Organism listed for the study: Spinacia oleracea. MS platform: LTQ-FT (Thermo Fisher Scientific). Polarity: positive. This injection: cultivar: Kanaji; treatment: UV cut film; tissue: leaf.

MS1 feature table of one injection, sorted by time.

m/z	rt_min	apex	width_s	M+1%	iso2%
1035.524	21.57	1.2e4	8	123	-
687.345	21.57	6.7e3	8	-	-
691.021	21.60	2.0e4	12	-	-
921.353	21.60	1.0e4	14	-	-
1110.575	21.60	8.4e3	16	-	-
1140.660	21.60	8.3e3	36	-	-
368.553	21.60	7.9e3	14	-	-
1110.716	21.64	7.0e3	12	-	-
350.117	21.67	2.2e4	59	-	-
839.337	21.67	1.9e4	8	-	-
552.791	21.67	1.1e4	10	-	-
469.354	21.67	9.4e3	37	-	-
1110.287	21.67	8.5e3	10	-	-
690.991	21.73	2.0e4	21	-	-
1215.402	21.73	2.0e4	8	-	-
614.214	21.73	1.7e4	10	-	-
1381.941	21.73	8.8e3	12	-	-
249.206	21.73	8.1e3	16	-	-
651.251	21.73	7.6e3	8	-	-
1110.431	21.73	7.3e3	14	-	-
381.036	21.77	9.6e3	106	-	-
378.030	21.77	7.4e3	25	-	-
1110.854	21.77	6.9e3	16	-	-
529.215	21.80	2.5e4	8	-	-
1292.573	21.80	2.3e4	8	-	-
984.440	21.80	2.2e4	10	-	-
969.635	21.80	2.2e4	6	-	-
484.587	21.80	1.7e4	8	-	-
691.032	21.80	1.6e4	10	-	-
394.881	21.80	1.1e4	21	-	-
439.292	21.80	7.8e3	8	-	-
1097.702	21.80	6.8e3	10	-	-
345.516	21.80	6.7e3	35	-	-
943.350	21.80	6.6e3	12	-	-
872.285	21.83	2.4e4	8	-	-
460.685	21.83	1.5e4	21	-	-
425.249	21.83	1.3e4	8	-	-
394.874	21.83	1.3e4	21	-	-
308.001	21.83	1.1e4	39	-	-
610.213	21.83	9.6e3	99	-	-
